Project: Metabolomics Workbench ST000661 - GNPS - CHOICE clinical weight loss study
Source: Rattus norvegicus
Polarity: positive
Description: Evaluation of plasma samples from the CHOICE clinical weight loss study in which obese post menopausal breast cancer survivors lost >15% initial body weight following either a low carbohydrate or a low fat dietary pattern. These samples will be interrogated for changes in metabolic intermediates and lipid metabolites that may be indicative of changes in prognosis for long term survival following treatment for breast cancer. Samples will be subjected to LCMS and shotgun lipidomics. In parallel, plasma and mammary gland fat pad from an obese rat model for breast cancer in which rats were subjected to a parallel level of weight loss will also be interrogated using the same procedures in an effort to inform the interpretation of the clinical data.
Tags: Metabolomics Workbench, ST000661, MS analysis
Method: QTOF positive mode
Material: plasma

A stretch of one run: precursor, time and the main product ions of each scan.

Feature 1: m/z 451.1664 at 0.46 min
MZ 175.015 INT 9.33, MZ 254.913 INT 11.45, MZ 270.949 INT 56.74
MZ 275.069 INT 8.50, MZ 331.128 INT 27.17, MZ 352.899 INT 21.24
MZ 352.955 INT 33.23, MZ 353.060 INT 6.22, MZ 377.099 INT 26.78
MZ 387.198 INT 5.43, MZ 390.977 INT 7.64, MZ 395.108 INT 35.72
MZ 433.162 INT 8.36, MZ 451.166 INT 100.00

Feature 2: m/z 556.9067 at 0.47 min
MZ 136.941 INT 25.63, MZ 180.968 INT 13.39, MZ 278.880 INT 23.28
MZ 294.879 INT 13.68, MZ 294.933 INT 45.61, MZ 316.959 INT 34.28
MZ 332.934 INT 14.54, MZ 376.936 INT 66.36, MZ 376.949 INT 23.19
MZ 392.911 INT 100.00, MZ 458.865 INT 38.40, MZ 512.793 INT 52.59
MZ 512.900 INT 22.55, MZ 512.991 INT 13.53

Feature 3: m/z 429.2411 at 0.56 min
MZ 157.096 INT 2.92, MZ 173.101 INT 18.39, MZ 195.034 INT 19.52
MZ 270.967 INT 15.35, MZ 281.013 INT 21.48, MZ 302.186 INT 28.36
MZ 331.060 INT 16.95, MZ 331.080 INT 4.24, MZ 369.001 INT 95.92
MZ 369.111 INT 17.90, MZ 371.060 INT 17.96, MZ 376.261 INT 63.95
MZ 429.242 INT 100.00

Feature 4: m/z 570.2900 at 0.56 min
MZ 116.969 INT 13.09, MZ 134.979 INT 2.46, MZ 195.037 INT 100.00
MZ 570.290 INT 66.26

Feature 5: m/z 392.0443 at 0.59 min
MZ 288.060 INT 10.66, MZ 312.959 INT 4.94, MZ 332.051 INT 26.17
MZ 354.892 INT 2.63, MZ 376.263 INT 100.00

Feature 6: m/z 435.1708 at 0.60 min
MZ 59.063 INT 4.39, MZ 83.051 INT 2.75, MZ 117.010 INT 12.08
MZ 135.021 INT 4.38, MZ 147.021 INT 10.45, MZ 159.020 INT 5.17
MZ 165.032 INT 22.84, MZ 183.042 INT 30.05, MZ 229.003 INT 67.72
MZ 361.096 INT 2.10, MZ 376.262 INT 26.78, MZ 379.109 INT 11.27
MZ 417.165 INT 3.60, MZ 435.172 INT 100.00

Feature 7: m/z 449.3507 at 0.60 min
MZ 74.099 INT 15.34, MZ 298.134 INT 2.36, MZ 302.185 INT 5.35
MZ 335.201 INT 11.27, MZ 368.990 INT 9.85, MZ 376.259 INT 27.27
MZ 393.076 INT 4.07, MZ 431.256 INT 12.78, MZ 431.316 INT 7.10
MZ 432.173 INT 9.95, MZ 449.350 INT 100.00

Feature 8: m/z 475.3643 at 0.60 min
MZ 59.066 INT 5.45, MZ 100.113 INT 8.80, MZ 292.211 INT 2.22
MZ 293.188 INT 2.22, MZ 298.201 INT 2.69, MZ 302.189 INT 7.05
MZ 337.148 INT 1.87, MZ 376.260 INT 74.85, MZ 377.265 INT 3.02
MZ 397.165 INT 3.62, MZ 414.202 INT 3.69, MZ 415.213 INT 37.06
MZ 433.193 INT 1.62, MZ 475.365 INT 100.00

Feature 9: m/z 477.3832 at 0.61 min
MZ 101.069 INT 1.64, MZ 102.129 INT 29.88, MZ 204.977 INT 1.75
MZ 287.052 INT 1.38, MZ 301.217 INT 4.95, MZ 312.986 INT 4.33
MZ 376.268 INT 30.66, MZ 377.272 INT 6.34, MZ 378.268 INT 3.17
MZ 399.203 INT 3.26, MZ 417.206 INT 3.33, MZ 417.243 INT 1.66
MZ 459.015 INT 2.62, MZ 477.381 INT 100.00

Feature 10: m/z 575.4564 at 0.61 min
MZ 107.049 INT 3.29, MZ 142.159 INT 41.55, MZ 184.079 INT 3.24
MZ 200.106 INT 23.08, MZ 200.129 INT 2.82, MZ 200.201 INT 33.33
MZ 376.259 INT 43.51, MZ 376.305 INT 2.32, MZ 474.138 INT 11.55
MZ 497.152 INT 8.87, MZ 502.139 INT 4.46, MZ 515.178 INT 4.21
MZ 515.341 INT 2.41, MZ 575.455 INT 100.00

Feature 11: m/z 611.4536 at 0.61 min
MZ 195.037 INT 5.59, MZ 196.039 INT 1.51, MZ 219.174 INT 25.32
MZ 235.189 INT 0.99, MZ 236.194 INT 1.50, MZ 375.075 INT 1.26
MZ 376.262 INT 46.68, MZ 376.293 INT 2.10, MZ 473.110 INT 1.88
MZ 551.238 INT 3.81, MZ 552.222 INT 2.03, MZ 555.103 INT 2.04
MZ 593.314 INT 2.11, MZ 611.454 INT 100.00

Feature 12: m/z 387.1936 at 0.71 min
MZ 175.016 INT 43.02, MZ 227.048 INT 2.82, MZ 231.078 INT 5.48
MZ 275.069 INT 12.49, MZ 331.133 INT 100.00, MZ 387.196 INT 98.44

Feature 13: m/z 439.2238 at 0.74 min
MZ 59.065 INT 9.21, MZ 195.038 INT 14.87, MZ 327.167 INT 16.05
MZ 353.137 INT 10.00, MZ 353.169 INT 16.67, MZ 357.180 INT 35.21
MZ 371.154 INT 68.38, MZ 378.267 INT 7.76, MZ 378.971 INT 7.77
MZ 379.995 INT 7.78, MZ 398.202 INT 100.00, MZ 416.222 INT 31.21
MZ 421.168 INT 35.96, MZ 439.225 INT 16.26

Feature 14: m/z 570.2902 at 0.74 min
MZ 116.969 INT 10.55, MZ 134.980 INT 2.79, MZ 195.037 INT 100.00
MZ 376.260 INT 2.37, MZ 570.292 INT 85.55

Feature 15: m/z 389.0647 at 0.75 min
MZ 116.969 INT 33.08, MZ 134.979 INT 4.31, MZ 152.988 INT 2.47
MZ 195.037 INT 100.00, MZ 371.055 INT 18.49, MZ 389.067 INT 4.98

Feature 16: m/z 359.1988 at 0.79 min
MZ 69.070 INT 3.12, MZ 98.977 INT 2.49, MZ 136.087 INT 4.38
MZ 154.933 INT 7.79, MZ 256.963 INT 12.04, MZ 257.969 INT 18.10
MZ 257.995 INT 8.04, MZ 298.959 INT 2.17, MZ 298.984 INT 12.99
MZ 299.205 INT 3.25, MZ 341.181 INT 56.84, MZ 341.215 INT 6.94
MZ 342.094 INT 11.58, MZ 359.199 INT 100.00

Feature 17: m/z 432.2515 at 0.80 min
MZ 119.086 INT 22.25, MZ 195.033 INT 22.14, MZ 196.040 INT 14.21
MZ 232.978 INT 8.42, MZ 237.087 INT 16.98, MZ 238.078 INT 20.21
MZ 238.094 INT 14.89, MZ 331.133 INT 36.38, MZ 387.198 INT 100.00
MZ 390.976 INT 17.72, MZ 391.162 INT 33.30, MZ 391.189 INT 16.36
MZ 415.213 INT 19.47, MZ 432.245 INT 62.45

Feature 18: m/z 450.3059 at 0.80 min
MZ 59.066 INT 24.32, MZ 98.984 INT 9.18, MZ 195.034 INT 2.58
MZ 207.110 INT 5.31, MZ 350.058 INT 10.36, MZ 391.214 INT 7.30
MZ 394.092 INT 12.83, MZ 397.316 INT 11.04, MZ 409.176 INT 100.00
MZ 433.259 INT 7.68, MZ 450.307 INT 76.66

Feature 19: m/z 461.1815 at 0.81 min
MZ 59.064 INT 2.31, MZ 165.031 INT 10.29, MZ 175.017 INT 3.98
MZ 195.042 INT 18.88, MZ 232.987 INT 4.59, MZ 256.963 INT 9.63
MZ 349.057 INT 5.61, MZ 353.174 INT 8.47, MZ 353.190 INT 29.16
MZ 405.121 INT 61.49, MZ 405.163 INT 20.16, MZ 425.001 INT 6.19
MZ 461.183 INT 100.00

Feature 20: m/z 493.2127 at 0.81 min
MZ 165.030 INT 3.56, MZ 175.016 INT 6.84, MZ 275.068 INT 3.41
MZ 321.032 INT 3.68, MZ 331.132 INT 31.86, MZ 339.039 INT 3.78
MZ 369.184 INT 2.67, MZ 377.092 INT 13.66, MZ 387.195 INT 19.54
MZ 395.104 INT 34.40, MZ 433.155 INT 17.68, MZ 437.154 INT 3.12
MZ 451.167 INT 100.00, MZ 493.215 INT 58.50

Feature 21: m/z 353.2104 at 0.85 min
MZ 95.090 INT 7.23, MZ 132.089 INT 10.22, MZ 225.166 INT 5.93
MZ 232.982 INT 41.04, MZ 232.994 INT 14.54, MZ 250.995 INT 12.52
MZ 282.226 INT 23.24, MZ 293.004 INT 42.77, MZ 293.049 INT 6.76
MZ 300.240 INT 30.81, MZ 317.246 INT 12.32, MZ 318.249 INT 30.35
MZ 335.050 INT 16.27, MZ 353.208 INT 100.00

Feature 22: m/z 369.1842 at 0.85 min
MZ 83.054 INT 14.86, MZ 91.058 INT 4.84, MZ 119.049 INT 3.11
MZ 121.063 INT 4.18, MZ 175.015 INT 11.32, MZ 193.088 INT 4.40
MZ 195.049 INT 3.54, MZ 227.045 INT 2.87, MZ 231.073 INT 2.89
MZ 257.058 INT 13.72, MZ 269.105 INT 3.12, MZ 309.249 INT 4.46
MZ 313.121 INT 100.00, MZ 369.182 INT 80.91

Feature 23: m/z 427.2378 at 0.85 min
MZ 59.064 INT 40.23, MZ 59.076 INT 8.45, MZ 59.087 INT 4.39
MZ 217.022 INT 4.20, MZ 232.992 INT 55.81, MZ 386.218 INT 5.61
MZ 427.236 INT 100.00

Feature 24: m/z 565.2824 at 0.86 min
MZ 59.064 INT 8.83, MZ 116.967 INT 2.19, MZ 134.980 INT 1.25
MZ 195.035 INT 15.33, MZ 252.957 INT 1.52, MZ 268.949 INT 1.84
MZ 310.996 INT 2.80, MZ 329.008 INT 8.09, MZ 353.045 INT 1.93
MZ 371.054 INT 61.28, MZ 451.164 INT 1.32, MZ 509.219 INT 15.04
MZ 563.478 INT 1.38, MZ 565.281 INT 100.00

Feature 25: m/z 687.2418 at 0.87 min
MZ 116.970 INT 6.67, MZ 195.036 INT 82.47, MZ 395.121 INT 2.25
MZ 450.903 INT 1.80, MZ 451.165 INT 9.75, MZ 493.222 INT 4.09
MZ 571.119 INT 11.25, MZ 687.240 INT 100.00

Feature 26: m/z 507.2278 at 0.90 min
MZ 165.037 INT 4.24, MZ 175.016 INT 11.46, MZ 195.035 INT 17.66
MZ 331.128 INT 19.76, MZ 377.090 INT 8.54, MZ 387.193 INT 16.22
MZ 395.107 INT 14.76, MZ 405.954 INT 5.26, MZ 431.781 INT 2.57
MZ 433.155 INT 4.86, MZ 433.176 INT 6.87, MZ 451.165 INT 100.00
MZ 489.112 INT 4.56, MZ 507.227 INT 5.57

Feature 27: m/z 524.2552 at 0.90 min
MZ 331.131 INT 15.06, MZ 377.093 INT 5.22, MZ 387.195 INT 8.99
MZ 395.104 INT 17.48, MZ 433.156 INT 8.75, MZ 451.167 INT 100.00
MZ 507.229 INT 6.52, MZ 524.256 INT 8.74

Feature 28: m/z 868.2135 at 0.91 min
MZ 559.142 INT 4.08, MZ 570.172 INT 5.94, MZ 614.163 INT 100.00
MZ 632.183 INT 2.69, MZ 674.181 INT 13.07, MZ 674.216 INT 2.24
MZ 808.193 INT 76.27, MZ 868.214 INT 89.60

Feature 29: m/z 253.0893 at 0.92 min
MZ 59.064 INT 40.50, MZ 88.938 INT 3.38, MZ 114.953 INT 4.10
MZ 116.968 INT 70.41, MZ 134.979 INT 5.93, MZ 195.036 INT 100.00
MZ 253.089 INT 6.29

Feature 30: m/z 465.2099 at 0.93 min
MZ 59.062 INT 9.12, MZ 59.069 INT 12.25, MZ 83.053 INT 4.33
MZ 147.116 INT 8.64, MZ 175.016 INT 18.85, MZ 195.035 INT 19.89
MZ 227.052 INT 14.31, MZ 231.083 INT 14.43, MZ 293.033 INT 30.47
MZ 349.103 INT 98.83, MZ 405.161 INT 100.00, MZ 445.083 INT 20.03
MZ 465.209 INT 92.53
